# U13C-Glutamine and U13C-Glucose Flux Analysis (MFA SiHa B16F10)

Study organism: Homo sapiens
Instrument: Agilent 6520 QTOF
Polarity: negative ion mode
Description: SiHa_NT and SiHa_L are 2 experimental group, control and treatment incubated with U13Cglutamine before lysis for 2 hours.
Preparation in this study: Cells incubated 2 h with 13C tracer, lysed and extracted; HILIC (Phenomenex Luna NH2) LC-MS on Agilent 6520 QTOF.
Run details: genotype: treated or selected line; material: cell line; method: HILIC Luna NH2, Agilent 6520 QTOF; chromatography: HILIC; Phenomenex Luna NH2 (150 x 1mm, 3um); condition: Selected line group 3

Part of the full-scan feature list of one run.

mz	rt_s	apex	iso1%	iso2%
141.017	117	5.1e3	-	-
247.044	122	5.7e3	-	-
556.326	132	9.3e3	-	-
405.165	132	4.0e3	-	-
584.357	135	4.1e3	-	-
449.347	139	1.3e4	-	-
475.360	140	5.2e3	-	-
343.170	140	4.4e3	34	-
415.327	141	5.7e3	-	-
315.290	141	4.1e3	25	-
389.324	142	1.3e4	-	-
473.218	142	1.2e4	30	-
205.159	142	1.2e4	17	-
415.333	142	6.3e3	-	-
446.191	142	5.1e3	-	-
219.175	142	4.9e3	21	-
445.186	145	1.9e4	-	-
450.349	145	3.9e3	-	-
255.232	147	7.5e3	-	-
343.320	148	4.7e3	36	-
281.248	149	6.0e3	-	-
551.344	150	5.1e3	-	-
401.326	150	5.0e3	32	-
178.087	150	3.8e3	-	-
417.354	151	7.0e3	-	-
477.376	152	1.1e4	36	-
641.572	152	8.0e3	57	25
405.156	153	2.4e4	33	13
239.059	153	1.6e4	27	13
59.015	153	1.4e4	-	-
165.041	153	1.3e4	17	-
313.078	153	1.3e4	30	18
211.079	153	9.7e3	-	-
223.032	154	1.4e4	-	-
285.098	154	7.1e3	27	15
233.154	154	6.2e3	-	-
599.231	154	5.8e3	-	-
465.162	154	5.1e3	34	19
441.133	154	4.8e3	30	40
701.590	154	4.1e3	58	-
391.288	155	8.7e3	-	-
331.267	155	6.1e3	27	10
93.035	155	4.9e3	-	-
465.168	155	4.8e3	36	20
271.100	156	1.0e4	22	9
235.180	157	5.1e3	-	-
996.011	158	1.1e4	-	-
965.999	158	6.2e3	97	-
435.250	159	6.0e3	32	-
566.356	159	4.3e3	-	-
480.309	160	1.0e4	-	-
552.331	160	1.0e4	33	-
602.344	160	4.9e3	33	-
526.315	160	4.5e3	-	-
554.345	161	1.1e5	29	-
582.375	161	9.9e4	32	-
580.361	161	4.5e4	34	-
556.330	161	2.8e4	31	19
409.236	161	9.2e3	25	-
508.339	161	8.4e3	-	-
568.362	161	7.6e3	-	-
506.324	161	4.5e3	-	-
618.343	161	4.1e3	-	-
584.362	162	2.6e4	32	8
134.047	162	1.7e4	13	-
356.102	162	9.6e3	21	11
569.361	162	7.8e3	-	-
437.266	162	7.2e3	30	-
570.353	162	3.9e3	-	-
296.081	163	6.4e3	-	-
540.341	163	5.0e3	-	-
590.313	164	4.6e3	-	-
597.387	165	4.0e3	-	-
388.155	166	2.7e4	28	-
215.032	177	9.5e3	-	-
248.972	179	8.0e3	-	-
367.104	180	8.0e3	-	-
733.547	181	5.0e3	-	-
421.226	182	7.0e4	23	8
223.050	182	1.1e4	-	-
321.210	183	4.1e3	-	-
381.229	183	3.9e3	24	-
221.052	184	3.2e4	-	-
337.205	184	5.0e3	-	-
791.487	184	4.8e3	53	-
321.208	184	4.5e3	-	-
307.194	185	7.0e3	20	-
465.304	186	4.5e4	31	11
293.179	186	2.9e4	17	6
372.127	188	1.1e4	-	-
759.561	188	7.2e3	-	-
819.517	189	3.6e4	53	-
309.174	189	7.7e3	19	-
353.201	189	5.4e3	28	-
279.162	190	1.2e4	16	-
743.486	190	9.4e3	44	-
793.501	190	9.2e3	49	-
769.503	190	8.7e3	49	-
462.299	190	7.9e3	49	-
373.125	191	3.6e4	-	-
795.516	191	9.9e3	-	-
717.470	191	7.6e3	-	-
478.293	193	2.9e4	29	-
821.530	193	1.7e4	48	-
436.282	193	1.3e4	27	-
339.199	193	1.1e4	25	-
464.313	193	9.0e3	-	-
265.147	194	6.5e4	15	6
480.308	194	2.2e4	34	9
796.520	194	5.2e3	-	-
500.277	194	4.6e3	35	-
325.184	196	2.1e4	23	8
798.535	196	1.6e4	-	-
452.277	196	1.2e4	28	-
745.502	197	1.2e5	44	-
771.517	197	6.4e4	45	-
450.266	197	4.9e3	-	-
797.532	199	3.0e4	-	-
311.168	199	2.0e4	-	-
759.521	200	1.8e4	54	-
823.543	200	6.3e3	48	-
312.171	202	4.4e3	-	-
761.539	203	5.3e3	-	-
785.539	204	5.4e3	58	43
737.515	204	5.4e3	-	-
723.500	204	3.8e3	-	-
297.152	205	6.5e3	24	12
736.511	207	1.0e4	-	-
781.558	207	4.8e3	57	68
721.499	208	8.1e3	-	-
738.505	208	4.6e3	-	-
773.534	209	4.5e5	46	16
209.084	211	5.7e3	-	-
719.485	212	2.4e4	46	-
722.500	213	5.8e3	-	-
799.547	214	3.4e4	50	-
725.506	214	4.9e3	44	-
762.538	216	2.2e4	-	-
207.137	216	4.3e3	-	-
764.529	217	7.2e3	65	-
763.543	219	1.2e4	-	-
309.279	220	5.1e3	-	-
328.235	220	3.9e3	-	-
788.546	221	1.7e4	50	-
761.558	222	1.7e4	-	-
787.550	222	8.9e3	-	-
469.346	222	6.3e3	-	-
283.264	224	1.1e5	19	4
281.248	224	5.6e4	22	-
733.506	224	5.4e3	-	-
833.612	224	3.8e3	63	22
212.089	225	7.0e3	-	-
279.232	225	4.6e3	29	-
187.007	227	1.3e4	-	-
467.327	227	5.0e3	36	-
269.247	229	6.6e3	-	-
441.316	229	6.3e3	-	-
757.550	229	5.5e3	-	-
780.554	229	4.8e3	-	-
756.546	229	4.7e3	-	-
227.099	229	4.6e3	-	-
759.554	230	7.4e3	-	-
255.233	231	1.2e5	18	3
859.614	231	4.6e3	-	-
747.518	232	1.9e5	45	14
753.537	232	3.1e4	43	29
750.528	232	2.8e4	44	27
253.217	232	1.0e4	-	-
776.547	233	3.5e4	41	18
779.553	233	1.1e4	-	-
297.244	233	4.2e3	-	-
113.024	233	3.9e3	-	-
283.161	235	1.2e4	-	-
317.173	237	2.0e4	-	-
241.217	237	6.6e3	18	-
131.090	238	4.4e4	-	-
310.149	238	3.1e4	18	-
758.567	238	5.7e3	-	-
227.095	239	4.1e3	-	-
316.170	240	2.5e5	-	-
801.563	240	2.7e4	54	29
318.175	240	6.2e3	-	-
100.031	240	3.9e3	-	-
511.300	241	8.5e3	-	-
686.476	241	8.5e3	-	-
132.092	241	4.3e3	-	-
698.557	243	1.5e4	47	15
227.201	243	1.4e4	18	-
374.137	243	5.9e3	-	-
510.291	244	9.8e3	-	-
687.483	245	3.9e3	-	-
187.089	246	5.3e3	-	-
379.145	247	7.8e4	-	-
509.288	247	3.1e4	-	-
378.147	247	2.7e4	-	-
375.140	247	1.2e4	-	-
734.532	247	1.0e4	-	-
855.504	247	5.8e3	51	-
130.087	248	6.2e5	-	-
881.519	248	6.0e3	-	-
483.273	248	6.0e3	-	-
181.071	249	1.6e4	-	-
315.166	249	1.5e4	-	-
89.038	249	8.5e3	-	-
565.229	249	7.1e3	-	-
269.209	249	5.3e3	-	-
381.157	249	4.9e3	-	-
289.052	250	5.6e3	-	-
342.157	250	4.5e3	-	-
185.076	251	1.3e5	-	-
167.065	251	1.5e4	-	-
735.534	251	5.8e3	-	-
149.054	252	9.6e3	-	-
74.025	252	7.5e3	-	-
883.534	253	5.2e4	56	-
92.035	253	4.3e4	-	-
118.041	253	2.7e4	-	-
857.518	253	2.4e4	52	-
61.021	253	2.0e4	-	-
184.072	253	7.9e3	-	-
123.048	254	2.3e4	-	-
105.038	255	8.6e3	-	-
136.051	255	4.8e3	-	-
808.504	255	4.7e3	-	-
157.036	255	4.2e3	-	-
912.565	255	3.8e3	53	47
833.519	256	2.6e4	55	-
859.534	256	2.5e4	58	-
269.145	256	1.2e4	-	-
481.257	256	4.0e3	-	-
836.528	257	3.0e4	43	28
871.542	257	5.4e3	56	-
810.513	257	4.6e3	59	-
244.137	259	4.8e3	-	-
807.508	259	4.6e3	-	-
840.552	259	4.0e3	-	-
885.549	261	7.1e4	60	26
835.532	261	7.7e3	-	-
199.170	261	5.0e3	-	-
862.554	262	2.2e4	-	-
301.152	262	8.1e3	-	-
302.155	265	1.3e5	-	-
296.134	269	1.9e4	-	-
303.157	272	9.6e3	-	-
405.154	273	1.4e4	-	-
88.041	275	1.8e4	-	-
865.563	275	1.2e4	-	-
283.121	275	9.8e3	-	-
861.554	278	3.7e4	-	-
864.560	278	2.4e4	-	-
866.568	278	7.3e3	-	-
465.173	278	5.7e3	-	-
255.132	280	1.1e4	15	-
328.144	280	4.0e3	-	-
198.074	282	4.3e3	-	-
171.138	283	6.5e3	14	-
116.072	284	4.4e5	-	-
117.075	287	2.7e4	-	-
269.133	288	5.4e3	23	-
303.136	289	7.9e3	-	-
350.154	292	4.0e4	-	-
351.149	292	6.2e3	-	-
847.613	293	7.1e3	-	-
157.123	295	2.9e4	-	-
873.622	295	4.1e3	57	-
792.549	296	6.7e3	50	-
269.127	296	4.3e3	-	-
790.559	299	2.0e4	49	-
344.134	299	9.3e3	-	-
895.615	299	4.2e3	55	-
147.044	302	2.1e4	-	-
317.127	303	8.3e3	27	-
166.076	305	3.9e3	-	-
164.071	306	3.4e5	-	-
442.172	306	3.8e3	-	-
165.074	309	3.4e4	-	-
816.575	309	1.5e4	52	-
389.165	311	1.1e4	-	-
383.145	312	3.9e3	-	-
334.129	313	1.3e4	-	-
328.112	314	4.1e3	-	-
818.566	315	4.8e3	56	-
356.134	316	7.0e3	23	-
203.082	317	9.9e4	15	-
390.154	317	4.4e3	-	-
283.114	318	1.1e4	-	-
764.527	318	5.7e3	-	-
289.097	318	4.1e3	23	-
493.195	319	4.4e3	-	-
143.107	319	4.2e3	-	-
148.043	321	6.1e4	-	-
192.048	321	1.2e4	-	-
333.093	322	1.2e4	-	-
129.055	323	3.7e4	-	-
328.108	324	4.6e3	-	-
307.112	325	6.6e4	19	7
746.511	325	5.5e3	-	-
229.134	327	5.2e3	-	-
301.096	327	4.5e3	-	-
387.165	330	5.3e3	-	-
484.220	331	5.3e3	-	-
688.491	337	4.8e3	-	-
152.043	337	4.0e3	-	-
179.055	338	3.1e4	-	-
714.507	339	1.1e4	45	-
239.076	339	7.6e3	-	-
842.588	339	4.0e3	-	-
316.126	345	6.6e3	-	-
114.056	349	1.2e4	-	-
370.107	349	7.1e3	-	-
804.575	353	5.3e3	-	-
599.315	375	5.6e3	-	-
863.565	378	1.1e4	-	-
722.512	383	7.6e3	-	-
600.313	389	7.7e3	-	-
597.303	389	5.4e3	-	-
353.148	391	5.0e3	-	-
762.564	391	4.6e3	-	-
749.531	392	5.1e3	-	-
389.126	392	4.9e3	-	-
172.957	394	1.3e4	-	-
740.522	394	4.3e3	53	-
171.006	395	5.4e3	-	-
672.496	396	3.9e3	-	-
748.527	397	1.0e4	-	-
154.946	397	8.2e3	-	-
371.059	400	6.3e3	-	-
318.097	400	3.9e3	-	-
316.117	403	1.1e4	-	-
417.072	403	9.8e3	-	-
572.480	411	9.2e3	-	-
574.481	411	5.0e3	36	-
242.079	412	7.8e3	12	-
318.099	412	4.2e3	-	-
573.484	415	4.2e3	-	-
536.504	420	1.0e4	44	-
130.053	420	9.6e3	-	-
698.512	421	4.1e3	-	-
596.525	427	1.2e4	-	-
202.048	427	9.0e3	-	-
437.168	427	6.9e3	-	-
406.156	430	5.9e3	-	-
599.231	431	4.0e3	53	-
597.528	432	5.0e3	-	-
242.175	434	1.4e4	17	-
820.581	437	1.2e4	47	-
834.528	439	1.0e4	-	-
160.043	439	5.5e3	-	-
383.121	440	6.6e3	-	-
835.531	442	5.8e3	-	-
192.065	443	1.6e4	-	-
285.099	443	6.3e3	-	-
939.643	443	4.7e3	-	-
819.594	446	1.8e4	-	-
381.108	448	5.7e3	-	-
758.501	449	4.6e3	51	-
836.542	450	6.4e3	58	23
818.590	451	3.6e4	-	-
172.096	451	5.5e3	-	-
732.482	456	5.8e3	52	21
327.062	458	9.9e3	-	-
478.162	461	4.0e3	-	-
163.039	468	6.4e3	-	-
180.065	469	2.1e5	11	-
883.584	470	9.7e3	-	-
787.531	470	6.0e3	-	-
190.052	472	9.0e3	-	-
786.527	473	1.3e4	-	-
146.027	475	1.0e4	-	-
844.606	476	9.8e3	52	-
176.041	476	5.1e3	-	-
884.588	477	5.3e3	-	-
760.512	478	2.0e4	48	15
117.055	480	7.4e3	-	-
909.600	480	4.0e3	-	-
178.049	484	1.4e4	-	-
771.061	485	6.7e3	-	-
271.002	486	3.1e4	8	-
374.035	486	4.0e3	-	-
124.006	487	5.1e5	4	5
624.064	487	1.0e4	-	-
499.049	488	3.7e4	16	21
249.020	488	3.6e4	-	-
749.079	489	1.4e4	19	31
874.093	489	8.9e3	-	-
896.075	489	5.2e3	25	37
251.017	489	4.8e3	8	-
521.031	492	1.3e4	17	-
286.976	496	5.3e3	13	-
265.045	500	6.4e3	13	-
417.999	503	4.2e3	-	-
181.962	512	6.0e3	-	-
717.525	512	5.9e3	-	-
716.521	519	1.3e4	-	-
176.008	519	3.8e3	-	-
744.543	520	4.4e3	53	-
248.971	526	5.2e3	-	-
742.537	527	2.6e4	48	-
794.545	528	9.4e3	50	-
796.545	534	4.9e3	-	-
